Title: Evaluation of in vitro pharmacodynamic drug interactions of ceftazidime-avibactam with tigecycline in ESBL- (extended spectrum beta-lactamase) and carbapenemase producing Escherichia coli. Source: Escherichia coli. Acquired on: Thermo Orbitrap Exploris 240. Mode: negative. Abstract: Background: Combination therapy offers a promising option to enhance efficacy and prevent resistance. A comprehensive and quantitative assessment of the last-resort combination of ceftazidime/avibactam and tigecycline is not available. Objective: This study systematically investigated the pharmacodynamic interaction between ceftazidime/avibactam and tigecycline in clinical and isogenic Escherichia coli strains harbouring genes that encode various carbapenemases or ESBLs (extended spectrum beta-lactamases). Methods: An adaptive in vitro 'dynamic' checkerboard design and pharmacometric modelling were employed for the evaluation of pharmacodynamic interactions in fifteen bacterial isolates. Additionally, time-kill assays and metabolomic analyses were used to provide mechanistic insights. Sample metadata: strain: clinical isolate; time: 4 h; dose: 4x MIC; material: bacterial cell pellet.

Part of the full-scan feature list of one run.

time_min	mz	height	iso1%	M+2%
1.43	61.9951	8.3e4	-	-
1.43	317.1270	8.3e4	-	-
1.43	267.1001	8.1e4	-	-
1.43	180.0780	7.9e4	-	-
1.43	299.1491	7.8e4	-	-
1.43	102.0642	7.6e4	-	-
1.44	201.1135	4.9e5	-	-
1.44	271.2281	3.1e5	21	-
1.44	177.0784	2.9e5	-	-
1.44	202.0736	2.6e5	-	-
1.44	307.1588	1.6e5	-	-
1.44	282.1110	1.6e5	-	-
1.44	162.9826	1.5e5	-	-
1.44	266.1514	1.3e5	-	-
1.44	119.0616	1.2e5	-	-
1.44	323.1689	1.1e5	-	-
1.44	199.0627	1.0e5	-	-
1.44	125.9004	9.5e4	-	-
1.44	265.1208	9.0e4	-	-
1.44	179.0940	7.3e4	-	-
1.44	62.0215	6.9e4	-	-
1.45	329.1528	4.2e5	-	-
1.45	183.0678	3.4e5	-	-
1.45	375.1796	2.6e5	-	-
1.45	169.0521	2.6e5	-	-
1.45	291.2002	2.4e5	-	-
1.45	243.1001	2.1e5	-	-
1.45	687.9804	2.0e5	-	-
1.45	278.1160	1.8e5	-	-
1.45	305.1271	1.7e5	-	-
1.45	431.2111	1.4e5	-	-
1.45	715.0042	1.3e5	-	-
1.45	276.1005	1.2e5	-	-
1.45	226.0736	1.2e5	-	-
1.45	181.0521	1.0e5	-	-
1.45	245.1396	9.2e4	-	-
1.45	208.0631	9.2e4	-	-
1.45	391.1534	8.6e4	-	-
1.45	253.0845	8.5e4	-	-
1.45	232.0842	7.8e4	-	-
1.46	116.9287	1.7e6	-	-
1.46	188.0579	2.0e5	-	-
1.46	255.1002	1.6e5	-	-
1.46	254.1161	1.5e5	-	-
1.46	309.1533	1.2e5	-	-
1.46	686.9722	7.7e4	-	-
1.46	73.2947	7.4e4	-	-
1.46	430.2353	7.4e4	-	-
1.47	221.1548	1.9e6	14	-
1.47	220.1465	5.0e5	-	-
1.47	158.0474	4.6e5	-	-
1.47	587.3592	4.3e5	32	-
1.47	191.1080	2.3e5	-	-
1.47	467.1416	2.2e5	-	-
1.47	356.1721	1.8e5	-	-
1.47	331.1499	1.3e5	-	-
1.47	176.0579	1.3e5	-	-
1.47	185.0471	9.6e4	-	-
1.47	290.1161	8.5e4	-	-
1.47	173.0582	8.1e4	-	-
1.47	257.2124	8.0e4	-	-
1.47	199.0820	7.8e4	-	-
1.47	148.0711	7.7e4	-	-
1.47	217.0846	6.9e4	-	-
1.48	309.1706	3.7e5	20	-
1.48	277.1845	1.5e5	-	-
1.48	330.1562	1.4e5	-	-
1.48	499.2374	9.7e4	-	-
1.49	311.1866	3.9e5	-	-
1.49	83.0583	3.5e5	-	-
1.49	199.1341	2.3e5	-	-
1.49	215.1654	2.3e5	-	-
1.49	229.1810	1.3e5	-	-
1.49	313.2387	1.0e5	-	-
1.49	211.0953	9.4e4	-	-
1.49	295.1376	7.8e4	-	-
1.50	243.1967	2.0e5	-	-
1.50	353.2009	1.7e5	-	-
1.50	136.9913	1.7e5	-	-
1.50	87.0088	1.6e5	-	-
1.50	341.2701	1.1e5	-	-
1.50	88.0041	9.0e4	-	-
1.51	79.9435	3.9e5	-	-
1.52	133.0521	1.5e6	-	-
1.52	182.0474	3.0e5	-	-
1.52	170.0474	2.7e5	-	-
1.52	197.0583	1.9e5	-	-
1.52	168.1031	1.6e5	-	-
1.52	200.0579	1.5e5	-	-
1.52	63.9927	1.2e5	-	-
1.52	221.1045	1.1e5	-	-
1.52	235.0740	1.1e5	-	-
1.52	84.0091	1.0e5	-	-
1.52	179.0576	9.3e4	-	-
1.52	72.0092	7.1e4	-	-
1.53	131.0364	1.5e6	-	-
1.53	249.1133	1.4e6	19	-
1.53	67.0302	9.2e5	-	-
1.53	116.0255	5.0e5	-	-
1.53	134.0361	4.8e5	-	-
